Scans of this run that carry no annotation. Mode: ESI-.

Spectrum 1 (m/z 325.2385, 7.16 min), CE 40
strong (>30%): 304.990 293.213 264.993 213.958
medium (5-30%): 307.233 300.977 285.000 276.993 257.214 256.986 228.991 221.851 213.933 191.032 183.013 171.103

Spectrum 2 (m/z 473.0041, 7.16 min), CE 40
strong (>30%): 453.004 432.997 412.992 392.984 364.989 300.996
medium (5-30%): 245.009 242.873 215.091 105.023 87.865

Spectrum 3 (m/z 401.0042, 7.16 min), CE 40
strong (>30%): 380.997 360.999 340.990 321.001 300.989 216.255 216.228 112.986
medium (5-30%): 314.990 290.992 264.995 228.991 212.121 116.996 80.956

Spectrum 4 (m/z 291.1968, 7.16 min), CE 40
strong (>30%): 213.991 112.986
medium (5-30%): 273.189 271.005 250.998 247.209 247.173 240.992 230.990 223.028 223.002 222.963 214.017 207.007 204.991 202.995 187.001 174.957 166.994 165.129 154.995 154.976 146.961 116.995 104.987 92.989 86.986 57.931

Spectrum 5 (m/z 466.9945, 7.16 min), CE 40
strong (>30%): 300.991 215.158 215.132 96.959
medium (5-30%): 446.996 426.993 406.993 340.987 290.994 81.973 73.007

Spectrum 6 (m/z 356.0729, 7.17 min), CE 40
strong (>30%): 288.086
medium (5-30%): 356.073 215.977 175.112
weak (<5%): 300.988 220.100 147.118

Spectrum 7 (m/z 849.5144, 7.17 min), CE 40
strong (>30%): 214.141
medium (5-30%): 518.740 300.978 241.014 214.119 208.123

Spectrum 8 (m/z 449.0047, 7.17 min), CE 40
strong (>30%): 449.002 429.000 381.231 335.225 313.239 214.136 152.995 112.984
medium (5-30%): 408.996 388.996 368.988 340.988 302.990 301.008 300.970 264.994 234.951 214.178 214.098 214.064 183.140 180.990 174.956 146.961 129.092 91.946 78.958 71.880

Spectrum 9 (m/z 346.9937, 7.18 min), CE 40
strong (>30%): 346.992
medium (5-30%): 326.993 306.988 301.005 278.989 240.992 142.996
weak (<5%): 342.116 323.295 300.764 300.168 239.299 136.043 111.102 96.969

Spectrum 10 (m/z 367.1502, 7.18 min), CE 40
strong (>30%): 299.163
medium (5-30%): 367.152 346.993 326.994 321.315 299.127 231.175 216.167 180.989
weak (<5%): 306.983 301.006 280.986 278.990 240.992 238.994 216.142

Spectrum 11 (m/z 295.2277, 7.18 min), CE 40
strong (>30%): 295.227 158.978
medium (5-30%): 277.216 274.999 266.990 254.989 226.969 195.138 130.983 114.988
weak (<5%): 277.186 265.079 228.991 227.167 226.993 216.991 211.207 206.988 178.993 164.928 151.062 136.933 127.834 102.988 86.993 66.981

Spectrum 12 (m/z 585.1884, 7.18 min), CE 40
strong (>30%): 301.006 112.985
medium (5-30%): 525.012 381.231 335.220 313.244 242.945 180.974 150.082 129.092 75.954

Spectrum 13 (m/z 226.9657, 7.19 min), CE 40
strong (>30%): 158.978 130.983
medium (5-30%): 210.975 207.007 206.989 181.073 178.992 163.000 142.993 140.996 114.988 102.988 86.993
weak (<5%): 199.003 166.995 162.986 159.004 136.082 92.996 77.051 70.998

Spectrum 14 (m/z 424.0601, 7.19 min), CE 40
strong (>30%): 356.073 288.085
medium (5-30%): 413.330 369.427 301.009 175.114

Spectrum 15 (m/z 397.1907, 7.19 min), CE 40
strong (>30%): 397.189
medium (5-30%): 376.992 356.987 336.996 328.987 300.996 290.991 285.105 283.087 192.930 160.976 118.966
weak (<5%): 383.181 379.186 340.090 326.109 288.993 254.951 206.943 183.139 158.920 146.924 96.959 83.990

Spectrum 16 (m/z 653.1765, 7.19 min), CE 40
strong (>30%): 413.014 301.001 300.931 245.786 126.088 112.986 100.053

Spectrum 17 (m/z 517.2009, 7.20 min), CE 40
strong (>30%): 381.228 335.220 313.240 112.985
medium (5-30%): 497.008 416.826 410.991 301.016 300.980 295.231 183.140 174.957 146.962 129.092

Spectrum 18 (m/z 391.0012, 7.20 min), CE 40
strong (>30%): 390.996 370.999 350.994 304.988 302.992 300.982
medium (5-30%): 330.984 322.993 266.991 262.993 254.989 108.148

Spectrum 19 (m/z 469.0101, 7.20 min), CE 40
strong (>30%): 449.001 429.004 408.998 388.994 301.005 112.986
medium (5-30%): 265.151 245.140 127.160 104.085 76.938

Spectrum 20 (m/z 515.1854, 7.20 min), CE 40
strong (>30%): 242.943 174.955 146.960
medium (5-30%): 310.931 300.984 112.985
weak (<5%): 379.213 174.931 118.967

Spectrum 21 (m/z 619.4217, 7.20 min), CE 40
strong (>30%): 367.357 350.928 327.232 300.982 192.026 125.016 121.149 80.888

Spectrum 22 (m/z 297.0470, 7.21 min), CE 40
strong (>30%): 281.020 276.995 264.983 256.988 248.999 228.992 160.975 149.009 102.957 92.928
medium (5-30%): 229.184 228.969 209.004 190.993 188.999 183.013 180.990 132.991 132.980 116.996 112.986 88.923 76.935

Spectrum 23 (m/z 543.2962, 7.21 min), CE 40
strong (>30%): 543.294 301.002 221.117 213.881 213.854
medium (5-30%): 462.984 59.013

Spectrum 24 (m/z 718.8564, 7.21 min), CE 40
strong (>30%): 709.555 301.015 300.972
medium (5-30%): 584.123 433.214 133.991

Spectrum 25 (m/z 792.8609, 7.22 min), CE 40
strong (>30%): 300.993
medium (5-30%): 709.587 216.963 158.970

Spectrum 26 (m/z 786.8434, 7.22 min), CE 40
strong (>30%): 709.933 300.994
medium (5-30%): 96.118 63.957 56.040

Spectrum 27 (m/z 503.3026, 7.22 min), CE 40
strong (>30%): 503.303 482.998 300.983
medium (5-30%): 462.991 458.154 442.999 399.257 370.446 305.805 301.018 174.955

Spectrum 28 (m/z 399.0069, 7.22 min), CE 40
strong (>30%): 378.995 359.000 338.992 330.986 318.984 300.979 252.994
medium (5-30%): 350.999 290.990 262.996 63.947

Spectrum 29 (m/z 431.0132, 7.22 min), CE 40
strong (>30%): 411.005 390.994 301.001 226.966 158.977 130.984
medium (5-30%): 370.998 350.993 300.959 283.001 228.992 168.801 114.989

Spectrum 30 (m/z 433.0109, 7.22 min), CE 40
strong (>30%): 392.990 387.258 347.263 300.982 152.996
medium (5-30%): 412.997 365.276 352.991 309.001 278.989 266.988 217.818 160.976 94.077 56.064

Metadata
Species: Triticum aestivum
Mass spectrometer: Thermo Q Exactive HF-X Orbitrap
Study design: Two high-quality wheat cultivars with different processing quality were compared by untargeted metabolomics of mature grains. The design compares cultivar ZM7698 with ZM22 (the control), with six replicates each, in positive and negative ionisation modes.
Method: negative polarity, C18
Material: grain
Strain: Zhengmai 7698
Extract: 80% methanol
Sample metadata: cultivar: ZM7698
Study: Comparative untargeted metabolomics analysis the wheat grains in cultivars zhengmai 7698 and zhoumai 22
